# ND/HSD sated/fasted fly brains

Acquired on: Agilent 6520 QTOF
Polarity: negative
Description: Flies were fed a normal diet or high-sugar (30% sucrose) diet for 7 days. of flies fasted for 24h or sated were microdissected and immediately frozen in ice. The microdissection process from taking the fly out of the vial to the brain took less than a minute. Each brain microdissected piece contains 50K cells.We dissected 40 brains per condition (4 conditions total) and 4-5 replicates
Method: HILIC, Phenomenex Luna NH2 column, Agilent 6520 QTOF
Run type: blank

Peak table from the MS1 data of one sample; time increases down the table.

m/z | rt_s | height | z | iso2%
188.939 | 110 | 1.1e3 | - | -
253.027 | 110 | 9.7e2 | - | -
275.110 | 110 | 6.6e2 | - | -
174.059 | 110 | 6.6e2 | - | -
234.923 | 111 | 1.1e3 | - | -
177.040 | 111 | 1.1e3 | - | -
285.044 | 111 | 7.8e2 | - | -
275.106 | 111 | 6.8e2 | - | -
255.026 | 111 | 6.2e2 | - | -
204.913 | 112 | 9.2e2 | - | -
325.018 | 112 | 8.7e2 | - | -
364.890 | 112 | 5.5e2 | - | -
288.908 | 113 | 1.1e3 | - | -
270.883 | 113 | 9.4e2 | - | -
214.912 | 113 | 8.0e2 | - | -
254.957 | 113 | 8.0e2 | - | -
234.920 | 114 | 9.6e2 | - | -
339.039 | 114 | 6.4e2 | - | -
198.962 | 114 | 5.7e2 | - | -
233.923 | 115 | 1.1e3 | - | -
621.317 | 115 | 1.1e3 | - | -
310.900 | 116 | 9.4e2 | - | -
94.980 | 116 | 9.1e2 | - | -
388.812 | 116 | 5.7e2 | - | -
327.017 | 117 | 6.5e2 | - | -
623.315 | 118 | 5.5e2 | - | -
140.939 | 119 | 5.6e2 | - | -
152.933 | 120 | 1.2e3 | - | -
94.981 | 120 | 7.6e2 | - | -
254.956 | 120 | 6.8e2 | - | -
691.967 | 120 | 6.4e2 | - | -
599.532 | 120 | 6.1e2 | - | -
285.102 | 121 | 8.6e2 | - | -
436.284 | 121 | 5.4e2 | - | -
114.925 | 123 | 9.1e2 | - | -
398.335 | 123 | 7.9e2 | - | -
362.286 | 124 | 7.8e2 | - | -
137.936 | 124 | 5.9e2 | - | -
173.076 | 124 | 5.7e2 | - | -
297.052 | 124 | 5.6e2 | - | -
622.319 | 124 | 5.3e2 | - | -
371.078 | 125 | 6.8e2 | - | -
227.202 | 125 | 6.8e2 | - | -
400.310 | 126 | 5.9e2 | - | -
209.070 | 126 | 5.5e2 | - | -
586.344 | 127 | 8.9e2 | - | -
727.267 | 127 | 6.0e2 | - | -
243.180 | 127 | 5.4e2 | - | -
348.325 | 128 | 9.5e2 | - | -
193.047 | 128 | 8.9e2 | - | -
369.323 | 128 | 5.2e2 | - | -
254.094 | 129 | 8.6e2 | - | -
364.286 | 129 | 7.9e2 | - | -
563.550 | 129 | 6.7e2 | 1 | -
410.328 | 130 | 6.4e2 | - | -
599.526 | 130 | 5.8e2 | - | -
177.043 | 130 | 5.6e2 | - | -
348.322 | 131 | 1.2e3 | - | -
337.493 | 131 | 7.1e2 | - | -
382.294 | 131 | 6.6e2 | - | -
354.854 | 131 | 5.7e2 | - | -
211.047 | 132 | 1.0e3 | - | -
311.081 | 132 | 8.8e2 | - | -
358.342 | 132 | 5.9e2 | - | -
209.066 | 132 | 5.5e2 | - | -
327.022 | 133 | 9.7e2 | - | -
120.038 | 133 | 9.2e2 | - | -
285.096 | 134 | 7.4e2 | - | -
150.987 | 135 | 9.8e2 | - | -
193.043 | 135 | 7.7e2 | - | -
429.339 | 135 | 6.1e2 | - | -
310.309 | 136 | 1.0e3 | - | -
365.359 | 136 | 7.0e2 | - | -
247.055 | 136 | 6.9e2 | - | -
297.047 | 136 | 6.7e2 | - | -
352.859 | 136 | 5.6e2 | - | -
225.058 | 136 | 5.5e2 | - | -
339.337 | 137 | 8.9e2 | - | -
199.168 | 138 | 6.9e2 | - | -
387.021 | 138 | 5.6e2 | - | -
354.847 | 138 | 5.4e2 | - | -
254.089 | 138 | 5.2e2 | - | -
335.319 | 139 | 6.9e2 | - | -
158.125 | 139 | 5.9e2 | - | -
235.179 | 139 | 5.7e2 | - | -
188.940 | 140 | 7.1e2 | - | -
208.938 | 140 | 6.2e2 | - | -
204.912 | 141 | 9.3e2 | - | -
350.852 | 143 | 5.4e2 | - | -
254.094 | 144 | 5.9e2 | - | -
212.074 | 145 | 1.2e3 | - | -
382.298 | 145 | 5.8e2 | - | -
388.817 | 145 | 5.7e2 | - | -
316.876 | 146 | 8.5e2 | - | -
374.298 | 146 | 7.1e2 | - | -
214.908 | 146 | 6.7e2 | - | -
212.908 | 146 | 6.3e2 | - | -
330.841 | 146 | 5.4e2 | - | -
392.844 | 147 | 1.1e3 | - | -
230.914 | 147 | 8.7e2 | - | -
